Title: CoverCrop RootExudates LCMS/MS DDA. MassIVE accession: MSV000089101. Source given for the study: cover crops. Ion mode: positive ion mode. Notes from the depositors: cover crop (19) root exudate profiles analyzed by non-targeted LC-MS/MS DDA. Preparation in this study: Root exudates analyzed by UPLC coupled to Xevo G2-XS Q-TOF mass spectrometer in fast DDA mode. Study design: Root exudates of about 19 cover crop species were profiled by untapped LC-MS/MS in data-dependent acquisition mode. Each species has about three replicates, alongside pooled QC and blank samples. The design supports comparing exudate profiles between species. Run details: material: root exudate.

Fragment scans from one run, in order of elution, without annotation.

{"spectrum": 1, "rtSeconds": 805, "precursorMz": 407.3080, "mz": [107.0827, 109.0964, 109.1014, 111.1187, 119.0856, 123.1142, 130.1651, 133.0930, 135.1148, 137.1343, 139.0632, 145.1026, 148.1148, 163.1015, 164.1539, 195.1219, 198.1470, 203.1923, 212.2129, 245.2257, 256.2123, 263.2763, 287.2698, 296.0920, 307.1749, 358.3760, 390.2433, 407.3033], "intensity": [439, 859, 634, 439, 537, 439, 464, 659, 659, 708, 878, 488, 537, 585, 976, 854, 805, 1000, 756, 585, 464, 585, 732, 464, 537, 634, 488, 603]}

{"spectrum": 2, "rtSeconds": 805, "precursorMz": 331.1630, "mz": [91.0552, 105.0751, 137.0668, 154.0722, 157.0692, 157.1070, 179.0653, 187.1202, 189.0965, 195.1266, 206.0894, 210.1022, 211.1484, 225.0889, 226.0972, 227.1056, 229.1292, 236.1196, 237.1246, 238.1123, 247.1272, 261.0706, 277.1710, 280.1428, 280.1626, 281.9370, 291.0405, 301.1940], "intensity": [152, 158, 152, 297, 291, 152, 146, 228, 677, 342, 196, 152, 234, 196, 209, 386, 190, 1000, 209, 203, 158, 152, 177, 190, 203, 209, 146, 171]}

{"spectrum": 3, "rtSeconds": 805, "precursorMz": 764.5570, "mz": [74.1067, 115.0749, 117.0933, 141.1708, 175.1272, 175.1452, 211.1146, 223.0924, 240.8777, 281.1924, 282.1904, 283.1727, 298.1947, 309.1905, 327.1880, 327.2045, 351.1615, 358.2184, 467.3404, 467.3629, 468.3669, 609.3990], "intensity": [132, 68, 87, 64, 59, 173, 89, 44, 64, 1000, 212, 61, 50, 52, 63, 133, 169, 56, 56, 156, 70, 41]}

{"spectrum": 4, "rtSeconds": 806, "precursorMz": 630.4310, "mz": [117.0929, 133.1008, 175.1323, 200.1172, 219.1585, 244.1393, 256.2183, 270.1248, 271.1908, 278.0690, 281.2628, 291.2228, 350.2616, 355.0595, 355.0723, 355.2876, 358.2033, 387.2374, 398.2183, 427.2535, 445.1406, 460.3011, 523.3282, 558.4391, 586.3540, 587.3564, 613.6065, 630.4283], "intensity": [936, 535, 297, 297, 282, 342, 297, 282, 342, 312, 654, 297, 371, 550, 1000, 357, 282, 327, 446, 297, 357, 297, 446, 297, 297, 550, 357, 371]}

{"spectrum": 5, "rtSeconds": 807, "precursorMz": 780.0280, "mz": [87.0475, 115.0732, 117.0912, 137.1120, 174.1279, 233.1828, 266.2092, 279.2454, 289.2463, 289.9745, 295.1730, 310.2075, 343.1959, 349.2682, 407.0769, 437.2792, 438.3386, 444.1617, 480.3012, 482.0362, 520.2567, 524.4179, 565.0800, 581.3295, 595.2786, 652.4282, 664.5115, 780.0325], "intensity": [9, 13, 12, 21, 10, 11, 21, 10, 13, 14, 10, 14, 25, 10, 12, 13, 11, 13, 26, 10, 10, 16, 13, 28, 14, 16, 13, 1000]}

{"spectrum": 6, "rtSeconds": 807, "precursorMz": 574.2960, "mz": [142.0825, 152.0509, 175.1155, 175.1361, 194.0922, 209.1025, 226.1717, 239.2350, 251.1819, 252.1637, 255.1299, 263.2469, 276.2749, 276.2851, 279.1750, 280.2642, 280.2796, 281.1938, 283.1738, 291.2542, 293.1932, 295.2321, 376.3257, 377.3273, 403.1960, 510.4897, 538.4868, 556.5440], "intensity": [345, 283, 272, 586, 303, 387, 461, 303, 377, 283, 345, 440, 1000, 478, 251, 251, 283, 387, 262, 251, 262, 324, 544, 251, 419, 251, 314, 251]}

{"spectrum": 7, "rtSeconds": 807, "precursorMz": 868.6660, "mz": [103.0425, 227.1958, 227.2033, 228.1985, 231.1608, 233.1660, 233.1784, 249.1731, 253.2968, 271.1983, 277.7081, 287.2444, 311.3333, 371.1650, 410.2484, 437.1350, 499.3744, 512.3734, 521.3467, 615.4882, 621.4052, 627.4891, 727.4805, 776.4879, 784.5903, 851.4603, 851.5234, 868.6771], "intensity": [70, 137, 275, 138, 187, 58, 65, 61, 58, 121, 80, 68, 170, 95, 61, 153, 58, 58, 58, 58, 61, 58, 65, 65, 58, 70, 65, 1000]}

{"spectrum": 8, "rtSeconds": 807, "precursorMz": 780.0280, "mz": [108.0837, 173.1169, 174.1279, 201.1593, 202.1453, 244.1712, 250.2144, 279.1675, 281.1847, 293.1875, 298.1935, 309.2302, 343.1962, 348.2837, 403.0888, 450.3592, 611.3889, 620.5491, 680.4036, 702.5036, 706.8589, 707.1591, 728.5330, 762.5131, 763.6979, 780.0303], "intensity": [10, 9, 11, 10, 17, 12, 9, 17, 9, 9, 16, 9, 9, 12, 10, 10, 14, 10, 11, 10, 10, 15, 11, 10, 10, 1000]}

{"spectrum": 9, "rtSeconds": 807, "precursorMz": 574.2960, "mz": [109.1065, 151.0984, 156.0969, 161.1383, 191.1236, 239.1507, 247.2427, 257.2430, 259.2535, 264.2555, 269.1874, 276.2694, 280.2681, 281.1972, 291.1595, 295.1844, 295.2194, 321.1498, 334.2139, 336.0723, 341.2271, 358.3268, 408.2694, 438.7843, 440.3116, 489.2735, 504.2638, 556.5068], "intensity": [220, 178, 229, 271, 186, 237, 254, 602, 310, 220, 246, 661, 1000, 365, 203, 186, 254, 178, 390, 203, 212, 254, 551, 186, 186, 186, 297, 331]}

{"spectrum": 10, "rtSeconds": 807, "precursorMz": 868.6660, "mz": [117.0942, 175.1337, 186.1218, 217.1811, 227.2031, 231.1557, 233.1802, 234.1636, 250.2025, 258.2879, 284.1625, 297.1905, 310.2071, 369.3821, 370.3677, 417.1720, 423.8079, 424.3339, 435.3804, 440.2727, 537.3621, 562.5248, 563.3882, 571.3061, 599.4110, 729.7698, 735.4927, 788.6149], "intensity": [247, 494, 235, 247, 341, 259, 459, 294, 341, 377, 247, 388, 482, 1000, 423, 235, 353, 482, 294, 459, 235, 329, 577, 624, 282, 259, 259, 400]}

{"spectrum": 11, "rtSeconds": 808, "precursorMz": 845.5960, "mz": [69.0687, 115.0778, 131.0750, 251.2016, 327.2526, 338.2488, 416.4166, 437.1829, 487.3824, 505.4188, 531.3516, 558.4146, 566.2118, 589.3947, 637.3801, 664.4210, 698.4300, 737.4998, 750.3024, 758.5576, 783.5262, 783.5844, 784.5936, 792.4858, 799.8115, 802.5558, 833.7777, 845.6016], "intensity": [22, 22, 75, 46, 27, 25, 29, 27, 37, 28, 25, 27, 44, 32, 25, 23, 53, 26, 28, 23, 25, 27, 23, 25, 23, 86, 28, 1000]}

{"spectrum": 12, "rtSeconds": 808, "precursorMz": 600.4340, "mz": [87.0482, 109.1042, 129.0966, 131.0908, 133.0878, 161.1028, 175.1381, 175.1514, 177.1166, 183.0991, 219.1736, 221.1311, 225.0885, 225.1808, 265.1176, 266.1752, 273.2544, 280.1666, 280.1883, 281.1469, 281.1819, 281.2076, 306.2209, 307.0741, 320.1883, 367.2350, 415.2554, 417.2596], "intensity": [217, 217, 247, 330, 227, 289, 340, 227, 1000, 227, 237, 206, 247, 258, 217, 711, 217, 217, 454, 206, 496, 474, 371, 371, 474, 526, 371, 485]}

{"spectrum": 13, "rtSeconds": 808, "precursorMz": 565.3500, "mz": [109.1025, 110.1079, 127.1147, 128.1216, 227.1212, 269.1858, 281.1559, 281.1907, 283.1684, 297.1848, 302.1230, 310.3147, 396.6738, 435.2612, 435.2758, 437.2869, 439.2607, 441.8157, 453.2507, 453.2725, 453.2892, 469.2714, 469.3439, 487.3088, 492.3127, 547.3444, 547.3643, 548.3705], "intensity": [297, 152, 320, 141, 258, 192, 148, 325, 145, 1000, 156, 172, 148, 164, 156, 160, 188, 164, 192, 408, 506, 152, 195, 141, 266, 341, 645, 465]}

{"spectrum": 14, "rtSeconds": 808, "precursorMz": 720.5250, "mz": [101.0676, 115.0737, 157.1261, 159.1496, 211.1164, 225.1309, 281.1920, 282.1850, 282.1950, 283.1784, 297.1835, 302.3106, 322.2406, 356.2486, 376.2172, 385.3188, 423.3325, 464.4417, 563.3856, 582.3769, 589.5026, 608.6320, 666.4395, 675.5397], "intensity": [43, 45, 40, 63, 168, 42, 1000, 59, 67, 288, 72, 50, 50, 89, 45, 43, 222, 56, 49, 58, 46, 63, 45, 43]}

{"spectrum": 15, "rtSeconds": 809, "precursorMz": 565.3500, "mz": [83.0876, 109.1003, 190.1088, 210.1492, 212.1152, 270.2021, 279.1852, 297.1823, 305.1619, 315.1508, 317.1570, 390.2026, 428.2257, 437.3283, 439.2742, 440.2848, 447.7309, 451.2607, 453.2674, 453.2841, 454.2829, 454.3152, 460.9484, 461.2942, 505.3120, 529.4856, 547.3551, 548.3615], "intensity": [141, 461, 176, 77, 128, 86, 106, 753, 109, 253, 80, 86, 109, 93, 118, 96, 96, 83, 518, 1000, 576, 86, 125, 83, 106, 83, 571, 589]}

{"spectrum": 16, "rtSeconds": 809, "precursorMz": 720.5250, "mz": [100.1175, 175.1301, 179.0828, 211.1089, 212.1205, 225.1308, 279.1708, 281.1909, 282.1970, 283.1779, 284.1792, 320.3123, 349.2597, 379.2943, 387.2249, 390.2576, 423.3307, 424.3404, 446.3395, 465.3449, 639.6436, 720.5240], "intensity": [47, 50, 74, 222, 135, 56, 43, 1000, 60, 343, 65, 40, 52, 71, 65, 47, 173, 81, 93, 102, 57, 88]}

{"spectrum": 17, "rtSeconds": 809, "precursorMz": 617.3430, "mz": [95.0861, 111.1170, 117.0817, 122.0962, 137.1326, 175.1315, 177.1154, 211.1172, 238.1879, 240.1130, 250.2471, 252.2344, 264.0009, 281.1924, 295.1683, 317.1534, 328.2411, 335.1553, 363.1624, 378.1664, 379.1425, 382.2816, 389.1982, 421.2458, 540.4531, 576.3990, 576.4210, 576.4434], "intensity": [244, 244, 256, 317, 244, 244, 342, 506, 268, 329, 244, 476, 268, 658, 1000, 378, 293, 281, 354, 244, 256, 281, 281, 244, 305, 317, 732, 366]}

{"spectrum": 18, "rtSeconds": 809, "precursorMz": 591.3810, "mz": [101.0636, 117.0960, 129.0968, 135.1156, 181.9779, 211.1029, 242.2355, 279.1765, 283.1700, 295.1661, 306.1498, 312.1963, 334.2546, 335.1787, 367.1589, 375.2034, 415.0354, 427.3335, 447.3069, 459.3493, 504.1200, 506.4746, 555.4741, 557.3193, 563.3619, 573.4528, 574.3826, 591.3776], "intensity": [59, 208, 57, 62, 105, 46, 48, 94, 82, 46, 53, 57, 50, 89, 46, 48, 98, 55, 53, 55, 55, 69, 53, 146, 46, 66, 46, 1000]}

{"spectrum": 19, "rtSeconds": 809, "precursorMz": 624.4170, "mz": [180.0723, 211.1097, 212.1203, 277.1548, 279.1819, 280.1887, 281.1880, 281.2013, 282.1967, 282.2765, 283.2134, 295.1678, 312.1888, 341.1047, 438.3132, 525.8596, 605.8483, 619.3954], "intensity": [42, 152, 52, 60, 146, 45, 1000, 590, 312, 91, 42, 61, 61, 40, 47, 76, 45, 44]}

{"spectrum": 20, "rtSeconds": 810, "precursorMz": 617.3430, "mz": [117.0138, 117.0492, 117.0952, 157.1056, 163.0742, 173.1527, 175.1342, 189.0872, 191.0240, 209.1219, 295.1858, 297.1883, 312.2091, 328.2678, 335.1609, 363.1672, 363.1925, 367.2289, 425.2496, 442.4004, 478.8036, 525.4587, 536.3557, 557.4563, 559.3287, 575.4132, 577.4012, 602.3260], "intensity": [150, 135, 263, 301, 135, 165, 188, 135, 135, 248, 293, 165, 135, 1000, 218, 150, 143, 135, 150, 165, 150, 158, 150, 135, 196, 271, 278, 165]}

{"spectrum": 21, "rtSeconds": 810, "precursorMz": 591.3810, "mz": [117.0912, 139.1145, 166.0868, 173.1483, 185.1222, 211.1123, 230.1993, 231.1614, 237.1332, 259.2003, 261.2337, 272.1765, 276.1804, 279.1837, 283.2073, 291.1417, 294.1903, 295.2114, 301.2094, 302.2144, 312.8207, 326.2090, 423.2871, 489.2804, 573.4553, 574.3973, 575.2034, 585.3428], "intensity": [153, 175, 182, 350, 233, 197, 182, 168, 204, 212, 248, 212, 409, 1000, 204, 219, 153, 168, 175, 204, 226, 182, 204, 175, 321, 285, 168, 182]}

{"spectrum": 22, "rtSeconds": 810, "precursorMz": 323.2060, "mz": [92.0555, 98.9912, 106.0639, 132.0925, 141.0938, 144.0823, 150.0482, 163.1146, 187.1217, 198.2234, 210.1239, 218.1154, 220.1258, 238.1251, 242.0785, 249.9875, 265.0134, 266.0216, 266.9966, 267.0100, 281.1298, 282.0388, 282.0592, 282.2165, 283.0495, 283.2296, 293.1280, 295.2395], "intensity": [115, 394, 91, 211, 96, 236, 87, 216, 120, 115, 96, 115, 159, 91, 111, 144, 447, 365, 173, 91, 91, 118, 166, 96, 1000, 125, 111, 135]}

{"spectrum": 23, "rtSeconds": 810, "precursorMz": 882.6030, "mz": [167.0829, 176.1404, 180.1328, 204.1496, 224.0203, 260.1637, 265.1653, 291.1899, 305.2477, 313.2577, 314.1706, 329.2434, 347.2218, 349.2634, 360.2893, 370.3774, 442.3675, 444.7806, 522.3148, 557.4086, 581.3842, 605.0721, 640.3553, 778.0862, 793.5699, 823.6762, 865.6181, 882.6033], "intensity": [33, 49, 38, 57, 28, 93, 28, 58, 31, 57, 30, 28, 33, 47, 60, 28, 33, 33, 41, 31, 35, 42, 30, 50, 39, 30, 61, 1000]}

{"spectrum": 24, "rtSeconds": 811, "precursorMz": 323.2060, "mz": [73.0448, 83.0875, 91.0561, 111.0770, 149.1356, 165.0966, 170.0704, 170.0937, 199.1384, 200.1468, 207.0622, 210.1245, 224.1367, 234.1558, 238.1717, 249.9918, 250.9928, 266.0244, 267.0166, 280.1016, 281.1221, 281.2093, 282.0448, 282.0597, 282.2175, 283.0547, 284.0463, 308.2386], "intensity": [184, 175, 166, 158, 455, 184, 193, 166, 166, 263, 158, 166, 158, 175, 289, 271, 166, 946, 201, 201, 175, 219, 873, 1000, 219, 517, 236, 525]}

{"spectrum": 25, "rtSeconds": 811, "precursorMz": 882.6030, "mz": [126.0647, 175.1255, 210.1101, 212.1056, 233.1763, 237.1978, 265.1739, 281.2014, 293.1533, 297.1999, 344.2165, 467.3391, 552.3548, 567.4000, 596.3436, 684.1607, 695.1617, 709.5889, 717.4441, 777.9550, 832.0433, 837.5236, 848.4753, 864.6172, 865.5842, 882.5922], "intensity": [25, 27, 47, 35, 25, 30, 44, 68, 28, 48, 27, 30, 35, 27, 33, 65, 34, 83, 25, 34, 30, 35, 27, 64, 102, 1000]}

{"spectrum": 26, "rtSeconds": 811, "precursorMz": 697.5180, "mz": [101.0555, 115.0742, 123.1207, 149.0880, 249.1674, 267.1811, 294.2417, 296.1788, 303.2403, 347.1983, 355.1468, 361.2559, 371.2416, 371.3005, 373.1505, 382.2976, 391.0612, 393.2441, 463.1847, 471.3931, 487.3336, 514.5146, 521.2621, 598.4621, 607.8947, 651.4802, 678.5107, 697.5257], "intensity": [32, 35, 44, 46, 39, 35, 46, 37, 37, 39, 33, 37, 33, 60, 44, 60, 39, 37, 47, 39, 39, 72, 35, 42, 53, 105, 35, 1000]}

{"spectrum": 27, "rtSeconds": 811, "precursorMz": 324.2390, "mz": [131.0844, 167.1415, 193.1299, 207.1206, 211.1386, 219.1240, 222.0980, 226.1208, 227.0741, 267.1119, 268.9961, 280.1349, 281.1171, 282.1261, 282.3213, 283.0414, 283.1431, 284.2826, 284.2981, 294.1416, 294.2270], "intensity": [511, 581, 442, 465, 465, 465, 697, 628, 465, 558, 442, 767, 419, 465, 1000, 419, 511, 465, 465, 605, 511]}

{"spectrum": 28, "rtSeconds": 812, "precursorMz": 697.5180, "mz": [100.1150, 127.0652, 145.0981, 147.0879, 172.1228, 188.1281, 266.1654, 279.0889, 281.1935, 283.2571, 295.1903, 300.1914, 319.2794, 327.1957, 378.2619, 397.2999, 400.3162, 417.2797, 434.3609, 491.3698, 518.5041, 542.8485, 589.4942, 609.0056, 634.5478, 657.4967, 679.4145, 688.2769], "intensity": [260, 301, 288, 301, 808, 288, 274, 343, 356, 1000, 658, 274, 452, 343, 329, 411, 370, 548, 425, 398, 274, 411, 343, 315, 274, 329, 411, 384]}

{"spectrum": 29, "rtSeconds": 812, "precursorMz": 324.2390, "mz": [97.1071, 107.0559, 109.1013, 198.1353, 210.1245, 211.1371, 219.1394, 222.0962, 224.1591, 227.0587, 267.0065, 284.2882, 309.2351], "intensity": [923, 462, 538, 872, 487, 641, 1000, 538, 538, 641, 487, 564, 462]}

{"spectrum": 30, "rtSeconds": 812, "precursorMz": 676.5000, "mz": [69.0715, 100.1149, 121.1015, 133.0810, 163.1568, 182.0776, 211.1176, 212.1099, 214.0331, 239.1521, 243.2067, 261.1179, 281.1938, 282.1872, 282.2028, 288.2300, 335.2761, 342.1973, 367.3852, 379.2690, 379.3053, 441.1324, 546.4018, 557.3855, 630.6312, 636.4189, 641.6256, 659.5814], "intensity": [59, 84, 68, 124, 62, 107, 129, 68, 56, 519, 76, 70, 1000, 113, 500, 84, 79, 62, 79, 90, 309, 234, 118, 76, 65, 79, 68, 59]}

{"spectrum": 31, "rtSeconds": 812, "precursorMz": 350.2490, "mz": [106.0309, 109.1051, 121.0975, 151.1018, 177.0940, 186.9914, 192.1424, 197.0670, 202.0652, 208.1136, 209.1183, 219.1361, 233.0129, 238.1556, 249.1479, 250.1576, 265.0950, 307.1740, 322.1190, 335.2201, 350.2491], "intensity": [360, 760, 360, 900, 400, 660, 900, 460, 380, 480, 480, 400, 500, 420, 400, 760, 500, 1000, 480, 360, 360]}

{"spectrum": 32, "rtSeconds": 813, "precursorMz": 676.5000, "mz": [107.0895, 133.0848, 211.1117, 229.1015, 239.1412, 239.1538, 281.1906, 282.2045, 379.2834, 379.2988, 379.3196, 613.4849], "intensity": [61, 77, 58, 51, 100, 193, 1000, 46, 43, 67, 167, 73]}

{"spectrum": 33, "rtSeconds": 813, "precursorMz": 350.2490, "mz": [74.0965, 121.0577, 149.0595, 165.0516, 173.1169, 187.1071, 219.1050, 251.1711, 255.3191, 263.1360, 267.0862, 268.1076, 277.1383, 280.1254, 284.2837, 291.1319, 293.1297, 295.1668, 323.1256, 334.3157], "intensity": [488, 539, 641, 513, 488, 590, 462, 488, 488, 488, 872, 590, 462, 488, 667, 513, 923, 488, 539, 1000]}

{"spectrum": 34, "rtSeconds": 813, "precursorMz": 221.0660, "mz": [93.0713, 178.0788, 179.0894, 179.1454, 191.0811, 193.0779, 193.1006, 193.1103, 194.1040, 206.0736, 206.0962, 206.1121, 207.0813, 207.1108], "intensity": [52, 1000, 141, 62, 52, 43, 563, 311, 73, 765, 62, 65, 493, 67]}

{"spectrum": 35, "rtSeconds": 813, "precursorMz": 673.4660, "mz": [73.0689, 103.0756, 123.1194, 187.1121, 190.1526, 199.1456, 271.2350, 279.1720, 279.1832, 281.2404, 282.1954, 297.1675, 306.1848, 313.1813, 319.2118, 321.2806, 335.3407, 336.2007, 351.1589, 384.7457, 397.2469, 460.2834, 461.2896, 492.3002, 504.3184, 551.9635, 638.5195, 673.4714], "intensity": [25, 26, 26, 25, 50, 25, 25, 26, 31, 33, 23, 35, 25, 33, 41, 23, 25, 33, 25, 26, 36, 36, 25, 38, 25, 25, 43, 1000]}

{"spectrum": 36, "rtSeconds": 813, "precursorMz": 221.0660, "mz": [120.0897, 153.0742, 165.0677, 178.0726, 178.0805, 179.0801, 179.0898, 191.0852, 192.0897, 193.1024, 194.0740, 194.1048, 194.1187, 205.0631, 205.0737, 206.0707, 206.0828, 206.1128, 207.0699, 207.0810, 207.1160], "intensity": [49, 66, 80, 388, 1000, 210, 49, 69, 44, 907, 66, 81, 116, 56, 65, 480, 287, 57, 88, 493, 121]}

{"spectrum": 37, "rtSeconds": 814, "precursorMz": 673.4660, "mz": [100.1133, 115.0710, 131.0688, 131.1058, 149.0923, 157.1176, 177.1137, 211.1080, 248.0292, 248.1226, 250.2607, 279.1726, 281.1960, 283.1058, 291.2639, 303.2256, 313.1902, 324.1525, 326.7843, 363.3160, 377.2366, 383.3985, 392.0013, 400.2443, 451.3444, 485.5281, 635.3633, 673.4575], "intensity": [91, 56, 47, 51, 42, 61, 47, 58, 47, 49, 44, 47, 84, 54, 49, 58, 47, 61, 49, 42, 142, 44, 47, 47, 98, 47, 49, 1000]}

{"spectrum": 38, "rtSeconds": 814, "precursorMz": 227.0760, "mz": [128.0605, 141.0721, 141.0798, 142.0763, 143.0829, 143.0930, 155.0856, 155.0955, 156.0936, 157.1039, 162.9834, 165.0697, 166.0779, 167.0851, 169.0674, 171.0902, 183.0863, 184.0886, 184.0983, 199.1111, 209.0962, 211.0790, 212.0831, 213.0930], "intensity": [90, 56, 42, 136, 75, 66, 109, 79, 169, 71, 48, 145, 264, 52, 95, 70, 50, 115, 87, 112, 172, 78, 1000, 142]}

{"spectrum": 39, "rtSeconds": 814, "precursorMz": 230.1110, "mz": [107.0633, 107.0827, 131.0559, 131.0653, 143.0821, 148.0890, 149.0773, 153.0504, 172.0884, 179.0818, 189.0707, 190.0638, 215.0976, 216.1632], "intensity": [66, 43, 45, 83, 47, 1000, 43, 43, 145, 45, 47, 43, 142, 43]}

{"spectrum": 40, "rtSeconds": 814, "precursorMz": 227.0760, "mz": [141.0710, 141.0805, 142.0763, 143.0844, 156.0951, 165.0686, 165.0761, 166.0734, 166.0805, 167.0818, 169.0633, 169.0710, 181.0972, 181.1036, 184.0912, 195.0842, 197.0557, 199.1132, 209.0908, 209.0979, 211.0844, 212.0852, 213.0838, 213.0939], "intensity": [102, 41, 41, 77, 259, 128, 181, 88, 207, 63, 64, 64, 58, 165, 289, 54, 62, 82, 102, 199, 81, 1000, 62, 72]}

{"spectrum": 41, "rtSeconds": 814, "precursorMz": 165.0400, "mz": [83.0669, 83.1196, 84.0425, 103.0576, 113.0342, 115.0543, 116.0536, 116.0621, 123.0771, 124.0879, 124.0969, 139.0612, 150.0294, 163.0544], "intensity": [230, 167, 89, 71, 74, 174, 142, 78, 74, 1000, 244, 635, 287, 312]}

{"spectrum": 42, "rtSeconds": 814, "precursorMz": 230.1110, "mz": [81.0735, 94.0618, 107.0593, 113.1053, 116.0541, 129.0473, 144.0888, 147.0867, 148.0891, 149.0773, 149.0940, 161.1075, 171.0797, 174.1022, 189.0614, 189.0718, 200.1183, 201.0921, 203.0749, 215.1000, 216.0940, 230.1097], "intensity": [80, 43, 131, 45, 52, 60, 47, 151, 1000, 208, 43, 45, 41, 95, 52, 43, 65, 50, 52, 43, 78, 43]}

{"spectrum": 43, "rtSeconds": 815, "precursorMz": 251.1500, "mz": [79.0600, 131.0922, 141.0695, 155.0869, 165.0685, 165.0737, 166.0775, 168.0863, 180.0948, 181.0986, 182.1112, 184.1251, 193.0983, 193.1145, 194.9730, 195.1182, 195.1343, 196.1196, 207.1195, 208.1267, 208.1362, 209.1239, 209.1341, 221.1305, 221.1481, 222.1313, 236.1568], "intensity": [51, 68, 53, 59, 256, 90, 86, 42, 221, 76, 50, 46, 51, 105, 43, 1000, 136, 212, 68, 116, 51, 83, 123, 219, 67, 49, 328]}

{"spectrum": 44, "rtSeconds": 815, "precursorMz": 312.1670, "mz": [91.0604, 105.0770, 108.0770, 117.0680, 143.0926, 153.0780, 157.0645, 182.1010, 198.1027, 211.1111, 213.1575, 219.1135, 224.1241, 226.1189, 229.0956, 240.1144, 243.0981, 251.1478, 267.1757, 269.0820, 277.1556, 280.1594, 280.1778, 281.1823, 285.1876, 294.1857, 295.1973, 297.1596], "intensity": [157, 133, 148, 114, 224, 114, 200, 138, 143, 190, 162, 267, 133, 248, 119, 200, 195, 210, 214, 119, 119, 297, 205, 300, 210, 205, 1000, 238]}

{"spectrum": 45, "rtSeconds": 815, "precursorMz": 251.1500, "mz": [131.0889, 142.0858, 143.0810, 165.0594, 165.0718, 168.1001, 179.0828, 179.0946, 180.0889, 181.0991, 181.1063, 182.1072, 192.0909, 193.0960, 194.1134, 195.1190, 196.1248, 207.1211, 208.1178, 209.1340, 209.1472, 210.1393, 211.0842, 221.1261, 221.1364, 222.1272, 236.0582, 236.1584], "intensity": [180, 56, 55, 97, 267, 65, 136, 77, 118, 125, 83, 84, 112, 65, 192, 1000, 219, 127, 54, 246, 67, 65, 60, 65, 286, 59, 60, 471]}

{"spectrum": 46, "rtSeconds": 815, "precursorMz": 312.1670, "mz": [85.1026, 98.9892, 124.1130, 158.1497, 169.1095, 170.0652, 182.1094, 185.1049, 189.0827, 189.0946, 197.0909, 199.1108, 200.1046, 200.1279, 203.1100, 211.1082, 224.1136, 254.1370, 254.1707, 266.1680, 279.1690, 280.1731, 282.2045, 285.1814, 295.1875, 295.1971, 295.2115, 296.1947], "intensity": [303, 269, 280, 493, 291, 303, 605, 325, 314, 628, 280, 785, 460, 392, 280, 448, 280, 291, 370, 347, 549, 426, 303, 941, 553, 1000, 482, 516]}

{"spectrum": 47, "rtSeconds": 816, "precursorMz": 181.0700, "mz": [98.9622, 105.0712, 115.0562, 141.0789, 152.0611, 153.0749, 165.0696, 165.0773, 166.0674, 166.0806, 167.0827], "intensity": [43, 46, 76, 57, 137, 44, 1000, 354, 89, 411, 70]}

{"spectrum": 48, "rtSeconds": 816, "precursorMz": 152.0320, "mz": [69.9969, 78.0440, 78.0510, 92.0500, 93.0736, 98.9643, 109.0964, 126.0512, 127.0496, 127.0580, 150.0427, 150.0535], "intensity": [273, 107, 208, 107, 208, 332, 119, 1000, 261, 184, 273, 178]}

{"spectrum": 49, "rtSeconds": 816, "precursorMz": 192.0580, "mz": [65.0365, 122.0985, 123.0918, 133.0126, 150.0448, 150.0541, 151.0552, 152.0573, 153.0610, 155.8624, 163.0617, 165.0588, 165.0644, 165.0737, 166.0766, 176.0613, 178.0796, 178.0872, 189.0692], "intensity": [42, 46, 48, 52, 40, 58, 1000, 232, 48, 40, 77, 69, 165, 206, 129, 75, 947, 238, 95]}

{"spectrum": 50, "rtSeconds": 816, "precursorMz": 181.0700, "mz": [98.9583, 114.0908, 141.0718, 152.0609, 153.0710, 165.0673, 165.0772, 166.0773, 167.0802, 178.0763], "intensity": [45, 46, 61, 139, 108, 1000, 666, 654, 122, 100]}

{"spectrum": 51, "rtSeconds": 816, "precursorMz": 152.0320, "mz": [58.0662, 69.9915, 70.9885, 87.0291, 91.0586, 95.0793, 97.0717, 98.9556, 98.9617, 102.0459, 112.0069, 124.9675, 126.0428, 126.0528, 126.9685, 127.0511, 128.0611, 133.0788, 137.1023, 150.0521], "intensity": [247, 551, 202, 214, 326, 652, 360, 214, 214, 258, 281, 202, 877, 540, 1000, 472, 214, 202, 236, 292]}
